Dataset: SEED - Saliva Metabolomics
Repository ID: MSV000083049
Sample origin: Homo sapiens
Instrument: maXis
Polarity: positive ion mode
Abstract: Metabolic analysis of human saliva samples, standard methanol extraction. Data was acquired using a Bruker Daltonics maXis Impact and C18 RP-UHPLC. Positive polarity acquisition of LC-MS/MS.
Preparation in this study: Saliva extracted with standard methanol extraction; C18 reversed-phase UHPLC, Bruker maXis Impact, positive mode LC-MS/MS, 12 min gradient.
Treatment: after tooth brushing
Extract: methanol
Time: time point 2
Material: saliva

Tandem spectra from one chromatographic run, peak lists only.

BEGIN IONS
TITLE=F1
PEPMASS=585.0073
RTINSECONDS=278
73.028 6
80.054 15
87.044 6
89.059 49
90.063 4
102.065 20
110.069 4
117.090 3
120.080 4
124.079 23
129.101 5
131.066 7
133.084 100
144.074 21
146.092 11
155.097 10
157.082 4
166.086 5
168.100 4
175.093 5
177.109 48
178.110 3
188.097 3
199.124 3
221.132 12
283.168 3
393.197 3
437.221 4
END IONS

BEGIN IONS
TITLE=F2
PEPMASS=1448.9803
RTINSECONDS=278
226.114 4
264.166 4
341.175 5
420.216 5
438.225 22
439.228 6
517.264 4
535.275 41
536.278 12
614.315 15
615.317 6
632.325 27
633.328 9
729.376 100
730.379 42
731.380 10
732.374 3
876.440 12
877.444 5
1258.637 4
1258.973 7
1259.305 8
1259.641 5
1259.974 3
1444.398 3
1444.733 4
1445.072 3
1448.979 3
END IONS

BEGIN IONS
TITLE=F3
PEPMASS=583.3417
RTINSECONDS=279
73.029 7
80.054 15
84.079 7
86.096 5
87.041 8
89.058 78
90.062 14
102.065 16
111.071 6
120.075 5
124.079 47
129.099 9
131.070 7
133.083 100
134.085 6
136.074 8
144.074 13
146.091 23
155.097 14
177.109 37
221.135 16
226.116 5
309.151 5
437.230 6
515.241 5
END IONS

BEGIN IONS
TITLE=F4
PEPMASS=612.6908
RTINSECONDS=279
73.027 7
80.053 9
87.043 11
89.058 74
90.062 6
102.066 13
110.070 5
124.078 17
131.068 7
133.083 100
134.087 7
144.074 31
146.092 8
155.095 13
166.087 23
168.102 6
175.092 6
177.109 62
178.111 5
188.100 12
199.119 6
210.113 5
221.134 20
254.140 3
265.163 6
305.151 4
END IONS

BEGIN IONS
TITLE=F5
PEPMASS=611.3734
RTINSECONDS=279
73.028 6
80.054 5
87.043 4
89.058 50
102.065 13
124.078 22
131.066 5
133.083 100
134.088 5
136.073 3
144.073 22
146.090 11
155.095 9
166.085 14
168.103 3
175.092 5
177.109 53
178.113 4
188.099 9
199.123 5
221.133 14
265.158 4
276.150 3
393.200 4
435.210 4
437.219 5
481.248 3
525.279 4
END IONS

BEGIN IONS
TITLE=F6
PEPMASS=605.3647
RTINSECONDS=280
73.064 7
80.053 8
84.080 7
87.042 13
89.059 87
90.061 7
102.067 16
110.069 27
119.048 7
124.078 44
129.100 8
131.069 6
133.058 9
133.083 100
134.088 8
136.073 92
137.076 12
144.074 15
146.091 14
155.095 14
166.088 10
175.092 13
177.108 53
199.121 7
221.132 15
267.104 9
395.195 6
433.204 9
END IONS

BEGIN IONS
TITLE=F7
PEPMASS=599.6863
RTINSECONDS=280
73.026 13
80.053 23
86.094 12
87.043 14
89.059 82
90.061 8
102.065 26
110.069 27
111.069 11
116.069 11
120.079 13
124.079 21
129.100 12
131.065 14
133.084 100
136.073 80
137.077 9
144.070 10
146.090 10
155.095 8
166.088 20
177.110 38
195.110 14
221.131 13
267.103 12
437.233 12
474.243 11
535.264 8
END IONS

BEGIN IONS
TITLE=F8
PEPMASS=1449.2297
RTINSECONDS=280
226.114 4
264.165 3
341.175 5
420.215 6
438.225 24
439.227 6
517.263 5
535.275 41
536.278 12
537.282 2
614.316 13
615.316 5
632.325 27
633.328 9
729.375 100
730.379 39
731.381 9
876.440 11
877.443 6
1258.634 3
1258.968 7
1259.304 7
1259.637 6
1259.971 3
1444.401 3
1444.734 4
1445.067 3
1449.233 3
END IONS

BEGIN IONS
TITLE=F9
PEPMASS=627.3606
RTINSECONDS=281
73.027 5
73.062 3
80.052 4
87.043 9
89.058 56
102.065 15
117.088 4
124.077 18
131.065 6
133.082 100
134.085 8
136.072 5
144.073 22
146.089 11
155.094 17
166.085 13
175.091 4
177.107 61
178.112 5
188.098 6
199.118 5
221.132 11
222.137 4
243.141 4
265.156 4
283.163 3
437.229 3
624.004 4
END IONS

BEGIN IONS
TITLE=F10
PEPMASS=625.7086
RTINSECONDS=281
73.027 9
80.053 6
87.042 7
89.058 57
102.065 23
110.069 5
111.071 4
117.089 6
120.078 6
124.077 20
133.082 100
134.085 8
136.072 8
144.072 15
146.090 16
155.094 17
166.085 7
175.091 6
177.108 45
178.111 4
188.097 5
221.131 15
475.978 7
477.978 4
539.987 10
622.009 50
623.009 56
624.012 12
END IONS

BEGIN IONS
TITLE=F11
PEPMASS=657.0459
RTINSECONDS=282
73.028 5
80.053 8
87.043 9
89.058 63
102.065 15
117.087 7
124.077 23
129.098 7
131.067 4
133.082 100
134.087 4
136.071 8
144.073 23
146.089 10
155.094 10
166.086 16
168.103 6
175.090 6
177.107 70
178.111 5
188.096 9
199.120 7
210.110 7
221.132 19
232.123 6
265.156 7
349.171 4
393.194 4
END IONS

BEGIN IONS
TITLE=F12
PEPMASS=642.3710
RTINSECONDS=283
70.064 4
73.027 6
80.053 8
84.043 5
84.078 7
86.093 3
87.043 10
89.057 64
102.065 23
110.068 17
111.069 7
120.076 6
124.077 17
129.099 13
131.067 10
133.082 100
134.085 4
136.073 10
144.073 21
146.089 24
155.095 15
166.086 7
177.107 46
178.111 5
188.097 8
199.118 4
221.132 12
267.099 4
END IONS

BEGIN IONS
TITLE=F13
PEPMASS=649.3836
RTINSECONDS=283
70.063 9
73.026 7
80.050 9
86.093 9
87.042 12
89.058 65
102.065 17
110.069 14
120.077 10
124.077 24
129.099 17
133.083 100
134.086 15
136.072 8
144.073 11
146.087 10
155.092 20
157.082 5
166.086 12
177.107 75
178.112 7
199.121 11
221.130 16
245.126 5
265.152 6
419.214 6
437.212 5
570.298 6
END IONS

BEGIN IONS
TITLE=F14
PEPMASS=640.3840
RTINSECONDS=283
73.028 11
80.052 21
86.097 8
87.042 16
89.058 100
102.065 36
110.068 10
120.078 10
124.077 41
129.097 10
133.082 97
134.085 7
136.071 19
144.073 15
146.058 9
155.092 14
159.099 5
166.086 12
168.105 7
175.095 7
177.108 51
188.066 7
195.112 7
201.105 6
221.131 12
226.107 7
243.114 6
481.249 5
END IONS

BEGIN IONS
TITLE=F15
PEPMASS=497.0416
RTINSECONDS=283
73.027 18
80.053 26
87.043 8
89.058 62
102.064 15
110.068 9
124.077 20
129.099 6
131.067 7
133.082 100
134.086 6
136.070 11
144.072 9
146.090 11
155.096 5
166.084 8
174.066 5
177.107 32
178.110 6
188.103 5
221.129 4
305.152 4
331.160 4
347.155 5
375.186 4
393.198 8
437.230 5
481.245 11
END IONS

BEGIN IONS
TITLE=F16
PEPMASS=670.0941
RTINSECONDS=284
70.066 6
80.056 7
84.046 5
87.046 11
89.061 61
101.071 5
102.069 21
110.071 11
120.084 9
124.081 27
126.054 5
129.103 10
133.087 100
136.076 7
144.078 18
146.096 11
155.083 9
155.101 8
166.091 10
167.118 5
177.114 45
188.103 11
195.115 11
221.138 15
265.162 5
309.193 8
323.175 6
437.238 4
END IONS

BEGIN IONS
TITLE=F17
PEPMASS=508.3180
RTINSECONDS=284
73.030 14
87.047 12
89.061 76
90.063 5
102.068 31
110.072 10
117.092 5
120.081 7
124.082 28
131.072 9
133.087 100
134.092 8
144.078 27
146.094 12
155.101 8
166.090 14
175.096 6
177.113 48
178.115 4
188.105 9
190.120 7
210.119 5
221.140 8
222.138 5
232.129 4
265.164 5
437.239 17
481.265 7
END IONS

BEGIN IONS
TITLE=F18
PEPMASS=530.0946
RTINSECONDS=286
73.032 8
80.058 11
87.048 9
89.063 79
102.071 23
110.075 12
124.085 29
129.109 5
133.091 100
134.093 7
136.081 30
144.082 24
146.099 18
155.104 10
166.097 23
168.112 6
175.102 7
177.119 57
178.120 5
188.109 8
221.146 13
231.132 6
331.183 7
393.219 7
395.220 7
437.250 7
481.277 11
525.300 10
END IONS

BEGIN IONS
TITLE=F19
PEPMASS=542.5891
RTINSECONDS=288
70.066 6
73.031 11
87.047 14
89.063 72
102.070 31
110.074 12
117.097 8
124.085 21
129.076 5
129.105 7
133.090 100
134.095 9
144.081 20
146.100 6
155.105 12
166.094 20
177.117 44
178.120 9
188.110 7
199.098 8
221.145 8
307.064 12
308.069 6
331.178 6
437.244 9
479.265 6
481.271 5
525.300 5
END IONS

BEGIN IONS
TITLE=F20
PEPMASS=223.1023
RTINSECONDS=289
71.052 3
91.057 3
108.061 2
121.032 6
135.048 10
135.086 4
139.043 30
152.051 13
153.059 16
163.080 32
177.094 2
181.091 100
182.095 6
END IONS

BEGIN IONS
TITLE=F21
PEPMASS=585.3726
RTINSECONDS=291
80.058 12
84.082 5
87.047 20
89.062 48
102.070 21
110.074 6
117.090 8
124.084 26
129.105 7
131.070 5
133.089 100
134.094 7
136.077 6
144.080 25
146.098 27
166.094 23
175.101 5
177.116 35
178.122 5
188.109 6
190.122 5
210.123 6
221.142 16
349.193 7
393.221 6
437.245 6
525.299 5
569.330 6
END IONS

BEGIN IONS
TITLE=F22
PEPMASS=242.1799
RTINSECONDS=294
69.072 13
81.073 2
83.087 100
84.092 7
88.079 2
97.104 20
106.089 2
110.076 4
115.056 2
116.065 6
132.084 3
139.151 9
149.022 2
151.035 3
168.061 24
170.057 5
228.238 2
END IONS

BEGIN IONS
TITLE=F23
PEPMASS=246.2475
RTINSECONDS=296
70.066 5
84.082 5
88.078 17
102.094 8
106.089 20
110.072 6
134.070 4
170.057 6
184.207 5
202.220 7
228.236 26
229.244 3
246.247 100
END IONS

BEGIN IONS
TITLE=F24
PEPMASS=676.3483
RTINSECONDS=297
84.082 16
86.098 10
89.062 45
104.055 69
105.059 13
110.072 13
120.083 28
124.083 11
129.105 43
133.089 56
144.079 16
159.095 15
166.089 11
177.115 28
188.073 62
188.106 10
189.079 11
203.121 17
205.099 40
217.084 32
242.192 14
245.099 100
246.106 18
344.170 30
364.153 30
413.194 14
532.294 17
542.236 20
END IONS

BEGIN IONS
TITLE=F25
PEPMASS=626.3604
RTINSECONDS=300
84.082 7
121.104 6
129.103 17
133.087 9
135.117 7
147.120 5
159.090 7
177.130 6
203.145 5
215.182 7
231.179 5
252.161 5
321.263 8
322.260 5
339.272 26
340.277 6
357.275 5
394.980 4
414.304 100
415.308 32
416.305 4
432.317 28
433.323 13
478.999 6
541.007 8
622.944 5
623.039 100
624.041 35
END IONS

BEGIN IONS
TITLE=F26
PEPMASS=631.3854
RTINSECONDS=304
73.029 15
87.045 9
89.060 62
102.068 37
110.071 6
113.060 8
124.082 37
131.069 8
133.087 100
134.091 5
136.077 24
144.079 16
146.095 27
155.100 11
159.103 10
166.090 13
168.106 12
175.097 9
177.113 70
178.116 6
188.105 10
190.122 6
221.140 15
232.128 8
375.202 5
381.318 6
393.210 6
613.339 6
END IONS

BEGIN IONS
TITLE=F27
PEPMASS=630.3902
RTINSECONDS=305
73.028 11
80.055 9
87.043 16
89.060 72
102.068 42
110.073 4
117.092 8
119.050 12
124.082 31
131.070 7
133.088 100
136.076 18
144.077 14
146.095 19
155.100 13
159.103 5
166.091 19
175.097 12
177.113 38
188.104 11
190.122 6
199.128 6
221.140 11
393.206 6
399.330 5
481.258 5
525.284 6
569.320 6
END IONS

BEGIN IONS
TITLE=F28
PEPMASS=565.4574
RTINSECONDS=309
73.027 3
80.052 7
83.084 3
89.060 8
100.111 14
102.065 4
120.079 3
124.078 12
133.086 10
166.114 2
177.108 3
184.128 5
190.116 3
265.222 21
266.209 12
267.209 2
282.250 14
283.235 5
284.215 4
364.323 5
365.312 7
382.335 8
383.344 3
481.248 3
529.439 3
547.448 39
548.449 15
565.458 100
END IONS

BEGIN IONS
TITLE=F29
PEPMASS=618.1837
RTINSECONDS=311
73.027 16
80.053 16
87.042 14
89.057 64
102.064 35
111.069 5
117.087 6
124.076 36
131.066 5
133.081 100
134.085 6
144.072 15
146.089 24
155.093 13
166.083 7
168.102 4
175.089 5
177.106 50
188.096 6
190.113 5
210.110 4
221.133 13
393.196 5
437.220 4
455.972 4
539.987 18
557.993 5
613.320 4
END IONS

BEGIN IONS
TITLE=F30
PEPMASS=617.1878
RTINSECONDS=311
73.027 18
80.052 14
87.042 18
89.057 76
102.064 42
117.088 7
124.077 40
131.064 5
133.082 100
134.086 6
144.073 21
146.090 14
155.094 9
166.083 13
168.101 8
175.090 8
177.106 52
188.097 5
190.113 6
199.118 6
221.130 10
393.195 7
477.970 6
481.245 6
525.269 5
539.984 11
558.002 7
613.318 6
END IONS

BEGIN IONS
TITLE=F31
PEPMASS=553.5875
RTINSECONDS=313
73.025 35
73.062 6
80.051 10
87.041 13
89.056 79
90.059 5
102.063 42
113.054 7
124.075 21
131.063 6
133.080 100
134.080 8
136.069 11
144.070 26
146.087 22
159.094 9
166.081 18
168.100 13
175.087 6
177.104 53
178.103 8
188.094 15
199.084 6
331.154 6
393.188 7
437.207 7
481.233 8
525.262 12
END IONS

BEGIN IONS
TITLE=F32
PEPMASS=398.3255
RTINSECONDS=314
110.068 10
120.077 2
129.097 2
130.062 2
134.998 2
231.118 3
246.124 2
398.326 100
END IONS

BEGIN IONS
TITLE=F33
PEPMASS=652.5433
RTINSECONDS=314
73.027 14
80.053 17
87.041 22
89.057 78
102.064 41
110.068 8
113.054 9
115.072 6
117.086 11
124.076 62
131.065 10
133.081 100
134.087 8
136.069 7
144.072 33
146.089 25
155.093 9
157.080 4
159.095 6
166.084 13
168.101 10
177.106 48
178.107 6
188.095 6
210.107 5
221.130 12
437.223 6
481.246 5
END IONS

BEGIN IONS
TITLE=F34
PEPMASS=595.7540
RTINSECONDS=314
73.026 14
80.053 8
87.041 12
89.057 62
102.064 32
117.087 6
124.076 42
131.065 10
133.081 100
134.084 5
144.071 37
146.088 25
155.093 10
166.084 23
168.101 11
175.089 7
177.105 73
188.095 13
190.112 7
199.087 6
210.107 7
221.129 18
232.120 6
393.193 6
437.220 7
481.243 9
525.264 9
569.292 8
END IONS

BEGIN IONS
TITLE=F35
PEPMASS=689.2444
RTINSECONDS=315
73.028 13
80.054 15
87.043 11
89.059 66
102.068 32
111.072 5
117.089 7
124.080 49
131.068 6
133.085 100
134.087 8
144.075 25
146.091 16
155.096 16
166.088 18
168.106 10
177.111 47
178.115 4
188.101 5
190.117 4
199.091 4
199.124 7
221.135 25
232.125 6
265.166 4
375.194 4
525.283 4
657.354 5
END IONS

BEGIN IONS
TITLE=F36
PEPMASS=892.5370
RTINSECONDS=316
70.065 7
86.095 12
110.069 16
119.046 6
120.079 73
121.084 7
129.101 19
130.063 6
136.074 100
137.078 12
159.081 12
201.122 22
212.100 13
251.100 6
256.140 6
278.111 7
279.094 6
283.140 7
293.112 7
297.184 7
302.096 15
325.183 6
462.256 7
612.772 12
718.327 8
718.824 10
760.865 8
775.378 6
END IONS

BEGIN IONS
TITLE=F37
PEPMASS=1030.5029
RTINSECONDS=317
86.098 17
104.054 21
120.081 48
129.103 19
136.076 30
147.113 23
159.092 100
244.093 19
245.096 49
246.182 18
344.165 45
347.230 36
413.188 16
458.261 16
475.287 48
542.227 39
560.239 24
574.356 31
575.355 16
667.334 24
667.836 15
707.307 35
737.421 24
740.863 17
774.426 15
820.388 18
866.462 22
994.520 21
END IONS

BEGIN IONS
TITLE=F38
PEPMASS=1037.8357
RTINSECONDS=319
84.083 11
86.096 17
104.055 16
110.072 10
120.082 72
121.088 11
129.103 21
136.077 100
155.082 9
159.088 13
172.115 8
199.184 11
201.124 8
212.106 21
215.144 10
217.135 9
229.123 8
245.096 10
279.099 9
297.197 12
302.096 11
347.234 13
564.295 9
603.278 10
667.344 12
718.336 10
775.365 9
1037.830 20
END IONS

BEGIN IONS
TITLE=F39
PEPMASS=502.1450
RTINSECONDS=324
91.056 3
110.072 4
119.086 6
120.090 4
133.061 3
256.019 43
257.016 6
258.015 18
259.018 5
260.018 4
268.019 8
322.028 3
324.048 4
332.050 3
340.033 3
350.059 4
352.051 3
368.069 26
369.074 9
370.069 15
371.064 4
486.132 3
502.143 100
END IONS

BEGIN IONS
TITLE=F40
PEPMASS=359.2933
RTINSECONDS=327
68.050 4
70.066 41
95.085 6
97.101 5
110.072 9
113.074 7
115.088 100
116.071 34
120.083 5
133.098 6
158.083 7
159.084 4
183.175 5
240.235 87
241.238 18
242.240 5
305.260 10
323.270 6
324.254 8
342.266 7
359.291 5
END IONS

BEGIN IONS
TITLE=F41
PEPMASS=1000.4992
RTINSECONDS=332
84.044 4
86.099 3
120.081 7
129.104 11
130.065 4
136.078 10
156.083 3
159.092 12
172.117 4
201.126 3
215.143 3
217.139 8
301.133 3
352.169 6
487.207 3
603.821 3
604.309 3
702.870 6
703.364 3
918.454 3
926.462 10
926.965 4
927.456 6
943.467 3
977.490 3
985.988 4
986.515 6
1000.499 100
END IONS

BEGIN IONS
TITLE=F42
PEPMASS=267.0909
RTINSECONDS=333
80.949 3
109.068 4
110.073 13
131.003 9
135.044 10
138.997 17
139.041 8
141.010 3
149.013 11
153.056 33
172.088 3
177.004 4
191.106 3
192.059 6
194.055 4
209.119 100
210.122 5
END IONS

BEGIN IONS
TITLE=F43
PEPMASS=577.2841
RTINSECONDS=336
142.939 21
311.128 100
312.132 13
313.128 4
329.139 3
END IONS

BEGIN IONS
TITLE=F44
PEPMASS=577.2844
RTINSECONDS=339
142.940 24
311.128 100
312.132 17
313.128 6
329.138 5
END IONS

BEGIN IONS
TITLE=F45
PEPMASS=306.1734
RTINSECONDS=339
136.923 100
154.933 53
156.933 4
172.945 35
174.939 8
190.956 16
208.964 6
END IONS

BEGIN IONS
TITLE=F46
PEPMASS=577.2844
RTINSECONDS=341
142.939 25
311.129 100
312.132 15
313.128 5
329.138 5
END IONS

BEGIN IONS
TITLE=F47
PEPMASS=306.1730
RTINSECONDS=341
136.923 100
138.925 6
154.934 59
156.929 4
172.944 41
189.095 4
190.957 16
208.967 4
243.162 5
259.159 6
END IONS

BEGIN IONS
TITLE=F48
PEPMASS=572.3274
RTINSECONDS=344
120.958 79
138.968 4
142.940 24
289.146 100
290.150 13
291.143 5
307.156 5
311.128 88
323.120 3
329.139 6
341.133 2
END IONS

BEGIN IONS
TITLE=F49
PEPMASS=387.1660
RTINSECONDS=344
120.928 3
136.923 100
138.916 4
154.934 75
172.944 43
190.954 23
192.878 2
192.951 2
208.966 4
243.165 3
261.175 4
305.111 18
306.116 2
323.121 20
324.124 2
341.133 26
342.139 3
359.141 13
377.160 2
END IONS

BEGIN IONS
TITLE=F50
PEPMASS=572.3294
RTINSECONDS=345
120.957 58
138.967 2
142.940 25
172.943 3
289.147 100
290.150 16
291.144 4
307.153 5
311.128 81
329.138 2
END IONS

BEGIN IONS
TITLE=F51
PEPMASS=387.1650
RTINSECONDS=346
85.030 13
136.923 100
138.917 9
154.933 80
156.928 3
172.944 51
190.955 26
192.885 2
208.965 4
225.154 5
243.164 5
261.178 5
272.833 3
279.182 2
305.111 24
306.114 4
323.123 17
326.871 2
341.132 40
342.136 8
359.141 16
END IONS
